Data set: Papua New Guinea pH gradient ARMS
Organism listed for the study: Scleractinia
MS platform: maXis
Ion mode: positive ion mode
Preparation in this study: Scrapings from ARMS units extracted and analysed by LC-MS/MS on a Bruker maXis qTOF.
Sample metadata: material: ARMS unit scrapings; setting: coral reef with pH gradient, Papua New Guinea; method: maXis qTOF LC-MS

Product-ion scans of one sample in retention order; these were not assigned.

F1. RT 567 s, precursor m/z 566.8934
145.1164 784; 156.9872 740; 158.9630 3477; 160.1161 740; 195.1237 784; 226.9521 10000; 228.9545 1259; 265.1901 1071; 329.2335 806; 339.1218 806

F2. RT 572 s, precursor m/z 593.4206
141.0151 1946; 177.0851 1808; 246.1200 2905; 251.1314 1808; 270.2901 1506; 297.2026 1479; 315.1926 10000; 316.1988 5972; 488.8637 1453; 593.4156 4275

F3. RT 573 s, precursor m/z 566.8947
107.0829 820; 145.1023 628; 158.9632 4802; 212.1579 692; 226.9521 10000; 227.9542 1630; 294.9380 852; 338.1738 692; 387.2610 692; 506.4268 628

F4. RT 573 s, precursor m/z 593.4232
158.9615 2295; 198.9653 2500; 200.9550 2089; 226.9535 3494; 301.2107 4246; 315.1894 10000; 316.1950 2192; 336.9257 2500; 570.8508 2123; 590.4212 2363

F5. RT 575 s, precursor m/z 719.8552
173.0740 2278; 203.1070 2242; 226.9498 10000; 242.9264 4163; 310.9223 4485; 362.9146 2954; 378.9066 3132; 379.9071 2242; 381.1508 2313; 472.8983 2278

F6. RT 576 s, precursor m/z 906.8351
158.9741 1809; 362.9294 4951; 430.9123 10000; 498.9041 6357; 566.8822 2024; 634.8697 1809; 686.9143 1405; 702.8575 2380; 702.9156 1405; 840.4864 1333

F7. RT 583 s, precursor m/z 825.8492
200.9515 2406; 226.9522 10000; 362.9248 3215; 420.9017 1838; 472.9328 2487; 498.9128 2189; 608.8844 1757; 618.8349 1757; 676.8983 1703; 760.8241 1730

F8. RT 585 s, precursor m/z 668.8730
158.9623 3660; 226.9529 10000; 227.9539 1960; 250.9178 1732; 258.9124 2385; 362.9243 4575; 363.9297 2418; 430.9151 3823; 530.8609 2942; 634.8625 1699

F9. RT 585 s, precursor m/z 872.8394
150.9746 1908; 226.9524 10000; 301.1521 2106; 362.9282 3455; 393.2934 1941; 407.2790 2073; 430.9187 5923; 498.9038 2007; 573.3851 1875; 797.8803 1941

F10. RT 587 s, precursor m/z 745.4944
129.9826 3075; 158.9629 6017; 200.9506 6621; 226.9492 6859; 239.2334 2128; 336.9251 10000; 404.9171 4899; 446.9044 2197; 472.8878 3311; 497.3091 3412

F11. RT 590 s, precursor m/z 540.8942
90.9745 982; 107.9661 1250; 129.9845 1964; 135.0018 1125; 158.9647 1125; 184.8893 1089; 200.9521 10000; 226.9542 2625; 447.8947 947; 538.2440 1089

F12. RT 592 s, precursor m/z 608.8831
200.9529 6646; 226.9516 3333; 265.9685 1227; 336.9272 6787; 362.9643 1514; 401.9228 1248; 404.9148 2454; 514.8917 1227; 539.4260 10000; 540.4373 5542

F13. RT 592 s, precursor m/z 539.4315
129.9875 1642; 197.9725 1094; 198.9593 1132; 200.9521 10000; 226.9533 1718; 279.2228 1189; 467.2464 1207; 499.2719 1207; 537.4081 1189; 539.4277 7114

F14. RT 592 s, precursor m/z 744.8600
158.9583 1719; 200.9507 2004; 226.9522 9453; 336.9290 6255; 363.9280 1837; 404.9148 3293; 448.3451 1862; 472.9044 10000; 498.8984 2698; 540.8879 3269

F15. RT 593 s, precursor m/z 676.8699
158.9635 2189; 200.9520 10000; 226.9505 5991; 249.1734 1697; 265.9606 3538; 268.9389 1738; 310.9236 1799; 336.9278 5908; 404.9083 2311; 539.4256 2413

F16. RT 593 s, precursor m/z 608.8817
133.1079 877; 158.9650 731; 200.9523 10000; 226.9515 2874; 336.9297 1473; 362.9327 865; 539.4232 2351; 540.4294 963; 540.4391 1389; 541.4376 1779

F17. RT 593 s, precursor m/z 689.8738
226.9517 10000; 265.9728 2261; 336.9290 2397; 352.8967 2089; 362.9277 2568; 420.8895 2979; 430.9104 3047; 511.9187 2123; 557.8810 2534; 608.8688 2944

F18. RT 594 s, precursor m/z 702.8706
158.9633 1478; 159.9685 585; 192.1437 493; 226.9510 10000; 227.9550 1140; 294.9384 739; 362.9263 3125; 365.1325 485; 430.9146 1625; 681.0116 485

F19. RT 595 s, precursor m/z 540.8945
129.9854 1940; 135.0007 1210; 158.9616 2598; 200.9523 10000; 201.9482 1103; 226.9492 2473; 269.1359 1068; 295.1436 1085; 336.9262 1743; 388.8480 1174

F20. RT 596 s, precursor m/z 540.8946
129.9897 963; 136.0092 1051; 158.9597 840; 169.0495 876; 198.9614 893; 200.9516 10000; 203.0017 876; 265.9604 1331; 266.9715 999; 291.9001 945

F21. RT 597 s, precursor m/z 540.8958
158.9638 1107; 175.9522 959; 200.9514 10000; 226.9476 1653; 252.8714 1058; 265.9662 1521; 269.9098 1157; 283.8104 1107; 310.9402 1041; 538.4365 975

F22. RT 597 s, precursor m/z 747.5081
200.9529 5977; 226.9511 4795; 270.9776 1711; 294.9436 1807; 336.9215 3157; 404.9161 4963; 493.2740 2795; 709.3796 1615; 744.5728 1591; 747.4984 10000

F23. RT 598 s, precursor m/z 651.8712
158.9657 1829; 226.9500 10000; 242.9368 2327; 243.0284 1772; 243.9391 2688; 311.9236 1829; 336.9221 2715; 447.8808 1469; 583.3942 1578; 650.1544 1495

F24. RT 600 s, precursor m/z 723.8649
200.9517 3167; 226.9515 10000; 336.9324 2225; 421.9153 2037; 430.9169 4202; 448.8971 2069; 472.8955 2319; 573.8444 1912; 608.8750 2195; 686.4183 2539

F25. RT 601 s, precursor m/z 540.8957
158.9635 1587; 161.0149 1666; 200.9522 10000; 201.9545 1534; 221.9619 1666; 226.9493 4683; 243.9432 1693; 265.9530 1641; 299.1197 1561; 409.2816 1508

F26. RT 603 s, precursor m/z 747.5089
90.9761 2869; 200.9536 8691; 226.9545 9492; 265.9683 4177; 336.9277 10000; 404.9132 2827; 472.9112 3967; 592.8594 3081; 706.8831 2913; 715.8857 2913

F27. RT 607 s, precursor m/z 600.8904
158.9686 1390; 226.9519 10000; 243.9430 1550; 267.1752 1471; 300.1546 1498; 362.9233 6577; 363.9182 1631; 430.9163 5801; 498.8966 1444; 579.2087 1711

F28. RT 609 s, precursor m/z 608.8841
129.9833 792; 158.9651 1247; 200.9508 10000; 226.9523 1169; 243.9383 1260; 265.9652 922; 270.9736 1663; 279.9826 857; 362.9239 870; 397.2021 818

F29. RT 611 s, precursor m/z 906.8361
226.9521 4194; 362.9272 6011; 430.9134 10000; 431.9243 1323; 498.9028 3987; 566.8866 1659; 634.8600 1436; 702.8666 1499; 773.5207 5376; 774.5247 1323

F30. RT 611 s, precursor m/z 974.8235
226.9478 8438; 294.9336 1865; 362.9257 3054; 430.9123 10000; 498.8987 5596; 566.9080 2284; 608.8719 2075; 634.8773 4778; 702.8682 3030; 773.5173 2844
